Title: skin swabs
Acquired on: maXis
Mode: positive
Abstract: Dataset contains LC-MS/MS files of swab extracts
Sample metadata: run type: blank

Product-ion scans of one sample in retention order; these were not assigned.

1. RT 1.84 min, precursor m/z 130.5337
strong (>30%): 113.0668 113.9613
medium (5-30%): 107.9480 111.9685 112.0778

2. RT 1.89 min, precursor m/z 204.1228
strong (>30%): 186.1080 204.1198
medium (5-30%): 112.0791 128.9464 148.1072 168.9832 174.1094 186.9578
weak (<5%): 102.0546

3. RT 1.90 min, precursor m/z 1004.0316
strong (>30%): 943.9973
medium (5-30%): 83.0203 352.8182 433.9298 522.7902 581.8335 710.6416 770.7281 799.1117 799.6539 922.0606 943.9351 944.7651 945.0010

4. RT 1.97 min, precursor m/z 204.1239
strong (>30%): 204.1210
medium (5-30%): 117.9351 163.9656 186.1126 199.9910

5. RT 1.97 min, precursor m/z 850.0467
strong (>30%): 807.9969 850.0504
medium (5-30%): 188.9211 246.9189 277.1632 315.9888 346.7923 429.9470 460.9783 524.9597 529.9669 552.9564 675.9836 809.0048

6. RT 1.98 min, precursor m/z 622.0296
strong (>30%): 622.0293
medium (5-30%): 393.9667 476.0005 477.9885 540.0062
weak (<5%): 243.9392 244.9186 250.9220 274.9331 332.8909 351.9539 383.0127 455.9823 478.9846

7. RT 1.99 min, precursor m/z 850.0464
strong (>30%): 808.0033
medium (5-30%): 174.9522 227.9276 238.9439 249.9032 288.0149 431.9467 460.9751 490.8253 504.9708 675.9872 772.8024 793.9346 850.0538

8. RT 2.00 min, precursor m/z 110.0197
strong (>30%): 90.0050 99.0156 110.0209
medium (5-30%): 87.0065 88.9820 91.1258
weak (<5%): 82.9919

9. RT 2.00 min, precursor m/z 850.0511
strong (>30%): 807.9998 850.0526
medium (5-30%): 230.9331 328.9709 407.0036 411.9418 452.0014 675.9891 793.6862 803.6658 807.9393 808.9957 810.0038
weak (<5%): 430.0138

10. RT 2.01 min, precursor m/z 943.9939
strong (>30%): 943.9982
medium (5-30%): 424.4608 669.6019 779.4800 803.0173 814.0869 933.9978
weak (<5%): 240.1278

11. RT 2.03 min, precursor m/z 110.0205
strong (>30%): 78.0011 87.0034 99.0245 110.0215

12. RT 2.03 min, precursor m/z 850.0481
strong (>30%): 675.9841 808.0001 809.0035 850.0415
medium (5-30%): 175.9912 227.9236 248.9185 258.9148 299.9473 368.1358 471.9609 543.9631 677.0162 810.0044

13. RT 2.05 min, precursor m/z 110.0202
strong (>30%): 77.9989 87.0037 110.0201
medium (5-30%): 91.8595 96.0100
weak (<5%): 108.1228

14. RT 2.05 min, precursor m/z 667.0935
strong (>30%): 622.0281
medium (5-30%): 263.9520 269.9031 310.9956 373.9586 466.8642 477.9847 478.0329 540.0089 568.8417 622.0917 623.0231 624.7601
weak (<5%): 336.9486

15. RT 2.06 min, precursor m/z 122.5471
strong (>30%): 90.5231 102.0322
weak (<5%): 81.5205

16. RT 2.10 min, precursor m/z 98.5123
strong (>30%): 97.9626 98.5111

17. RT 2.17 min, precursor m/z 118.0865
strong (>30%): 118.0857
medium (5-30%): 99.9463

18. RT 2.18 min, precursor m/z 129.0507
strong (>30%): 129.0546
medium (5-30%): 98.5098 99.1846

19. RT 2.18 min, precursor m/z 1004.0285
strong (>30%): 943.9849 944.9869
medium (5-30%): 314.3405 445.9989 527.8145 536.7264 644.0033 792.7558 808.0569 816.8421 819.6259 872.0161 941.1419 945.0389

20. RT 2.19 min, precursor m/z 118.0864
strong (>30%): 118.0854
medium (5-30%): 107.0156

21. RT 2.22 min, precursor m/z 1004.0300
strong (>30%): 943.9874
medium (5-30%): 224.0875 226.1019 228.1326 497.1393 641.7562 669.0424 678.6213 689.7729 718.3562 748.8741 813.6443 944.9875 984.9995

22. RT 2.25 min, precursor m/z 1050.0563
strong (>30%): 129.0531 130.0565
medium (5-30%): 196.1040 470.8707 541.7661 554.6880 627.7602 627.9410 679.4999 768.0565 997.7742 1007.3917
weak (<5%): 787.4468 876.7573

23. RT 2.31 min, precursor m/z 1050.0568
strong (>30%): 129.0523
medium (5-30%): 129.0272 130.0534 348.9452 497.8930 558.0200 631.7202 635.8086 643.9945 672.7330 674.7130 879.9880 986.4227 1006.0460

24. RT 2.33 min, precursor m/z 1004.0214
strong (>30%): 943.9926
medium (5-30%): 228.1187 329.1343 420.7787 421.8986 511.8219 605.7741 622.7958 695.8698 707.6361 784.3335 784.3843 922.0195 945.0020

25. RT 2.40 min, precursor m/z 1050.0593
strong (>30%): 129.0524
medium (5-30%): 130.1565 170.0784 402.8578 428.8904 452.1039 491.8680 582.7224 597.8429 599.6833 629.9070 679.7902 684.8318 944.0283

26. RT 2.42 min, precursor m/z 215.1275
strong (>30%): 153.9840 215.1258
medium (5-30%): 131.9313 160.9947

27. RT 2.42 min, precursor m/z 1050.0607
strong (>30%): 129.0534
medium (5-30%): 130.0563 157.0213 197.0909 234.0112 376.8803 603.7313 625.0737 629.7252 632.7909 697.1718 707.1201 808.5620

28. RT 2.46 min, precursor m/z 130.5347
strong (>30%): 78.9943 88.9315 111.0189 113.0576 113.9624 122.9508

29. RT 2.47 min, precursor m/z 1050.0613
strong (>30%): 129.0518
medium (5-30%): 80.9436 130.0574 257.1137 272.1183 404.8354 530.6922 532.9702 668.8179 683.3962 921.0411 935.8588 943.9838 1011.8845

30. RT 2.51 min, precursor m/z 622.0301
strong (>30%): 622.0324
medium (5-30%): 269.9371 351.9630 456.0031 475.9993 477.9781 540.0173
weak (<5%): 217.8496 227.9241 268.9527 310.0155 349.9696 415.9700 540.1021
